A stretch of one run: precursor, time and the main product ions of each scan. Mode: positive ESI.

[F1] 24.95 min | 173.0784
Mass,INTENSITY
60.050,23
95.086,224
109.101,106
141.091,59
173.079,1000

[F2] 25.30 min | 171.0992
Mass,INTENSITY
53.993,36
54.027,27
55.055,48
59.079,34
67.080,34
69.070,81
79.874,34
83.086,89
89.071,44
97.065,47
107.086,74
111.044,56
121.071,41
125.133,46
136.156,41
153.091,63
154.087,74
171.099,1000

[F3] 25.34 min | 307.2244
Mass,INTENSITY
102.060,71
112.981,68
149.072,72
168.040,67
217.008,328
217.789,70
225.851,64
307.225,1000

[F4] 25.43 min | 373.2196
Mass,INTENSITY
55.008,40
55.068,37
56.891,37
78.980,46
126.846,48
218.277,128
248.216,46
248.911,49
373.219,1000

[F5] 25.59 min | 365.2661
Mass,INTENSITY
50.061,56
60.038,54
288.048,80
365.267,1000

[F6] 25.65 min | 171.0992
Mass,INTENSITY
68.019,55
69.070,72
71.093,53
79.054,65
83.086,164
109.072,72
109.101,63
111.044,97
111.080,87
114.925,58
117.892,89
125.096,102
139.907,62
153.091,100
153.959,62
153.979,66
166.177,74
171.099,1000

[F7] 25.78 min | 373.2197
Mass,INTENSITY
71.888,40
71.902,44
93.093,48
110.062,48
121.138,47
153.950,46
190.902,46
215.945,239
238.085,57
304.158,79
373.220,1000

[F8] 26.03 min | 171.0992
Mass,INTENSITY
69.070,120
71.970,60
83.086,115
89.071,92
93.070,74
97.065,77
111.044,84
125.096,67
153.091,105
153.128,107
171.099,1000

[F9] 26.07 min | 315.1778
Mass,INTENSITY
55.045,42
69.070,44
81.070,47
95.086,66
105.079,42
127.984,47
133.102,64
137.096,80
217.125,56
217.196,88
218.917,94
235.206,61
283.209,73
295.024,55
315.178,1000

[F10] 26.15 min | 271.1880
Mass,INTENSITY
69.906,14
77.997,16
84.986,21
89.965,18
109.065,18
206.113,16
271.188,1000

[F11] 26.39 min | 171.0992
Mass,INTENSITY
69.070,104
83.086,146
93.070,79
111.045,63
111.080,107
122.152,63
125.096,134
140.023,62
171.099,1000

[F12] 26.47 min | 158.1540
Mass,INTENSITY
102.092,167
158.154,1000

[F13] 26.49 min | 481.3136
Mass,INTENSITY
62.033,57
62.933,52
118.911,63
159.114,80
168.040,64
168.167,67
304.182,73
344.295,63
421.292,185
481.313,1000

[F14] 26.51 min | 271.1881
Mass,INTENSITY
151.974,17
171.063,19
181.869,22
192.888,16
271.188,1000

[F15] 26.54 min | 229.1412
Mass,INTENSITY
95.086,90
133.101,61
151.148,86
215.164,89
216.815,222
229.142,1000

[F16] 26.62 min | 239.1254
Mass,INTENSITY
117.953,61
211.955,67
239.126,1000

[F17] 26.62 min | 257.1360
Mass,INTENSITY
56.959,46
66.003,43
71.982,54
126.921,51
183.204,54
243.196,59
257.136,1000

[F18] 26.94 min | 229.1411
Mass,INTENSITY
60.053,51
81.070,59
93.013,50
95.086,78
124.887,59
137.096,78
163.194,57
165.091,58
169.159,59
169.992,64
200.208,61
215.164,102
218.959,147
220.109,60
226.248,56
229.142,1000

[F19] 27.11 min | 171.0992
Mass,INTENSITY
60.038,57
69.070,95
83.086,93
111.081,123
125.096,69
153.091,99
171.099,1000

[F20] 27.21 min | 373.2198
Mass,INTENSITY
79.104,47
112.971,56
150.095,53
215.779,216
215.791,92
273.220,46
287.774,46
373.220,1000

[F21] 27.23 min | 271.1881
Mass,INTENSITY
89.127,25
103.931,21
271.188,1000

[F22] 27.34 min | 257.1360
Mass,INTENSITY
169.040,69
170.820,73
178.916,75
217.950,241
257.136,1000

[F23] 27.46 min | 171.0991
Mass,INTENSITY
69.070,80
83.086,116
89.071,72
97.101,74
111.081,68
134.883,63
139.112,117
153.128,75
154.087,89
171.099,1000

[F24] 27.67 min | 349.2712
Mass,INTENSITY
87.997,54
88.904,49
121.969,55
218.010,116
218.021,111
305.162,55
349.271,1000

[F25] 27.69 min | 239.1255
Mass,INTENSITY
57.992,53
64.968,76
90.117,62
220.060,112
239.126,1000

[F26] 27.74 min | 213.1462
Mass,INTENSITY
93.021,35
100.111,37
189.998,36
213.146,1000

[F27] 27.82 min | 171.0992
Mass,INTENSITY
59.033,64
60.037,67
69.070,150
83.086,127
89.867,58
111.044,94
111.081,104
122.848,67
125.097,127
138.014,72
153.091,90
163.838,65
171.099,1000

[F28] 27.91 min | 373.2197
Mass,INTENSITY
63.017,35
63.992,31
248.120,47
373.220,1000

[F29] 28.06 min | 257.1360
Mass,INTENSITY
54.029,66
63.062,53
131.108,64
180.846,66
216.862,77
218.959,147
218.969,73
257.137,1000

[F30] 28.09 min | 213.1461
Mass,INTENSITY
53.957,38
55.044,39
80.929,41
199.925,51
213.146,1000

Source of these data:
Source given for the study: environmental samples
Study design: Interlaboratory comparison of LC-MS/MS analysis of marine dissolved organic matter (PPL solid-phase extracted) and algae extracts. Several labs analysed the same sample set: seawater DOM (M), algae extract (A) and algae-DOM mixtures (A5M, A15M, A45M).
Method: laboratory 24
Extract: PPL solid-phase extraction
Material: algae extract 45% in marine DOM
Study: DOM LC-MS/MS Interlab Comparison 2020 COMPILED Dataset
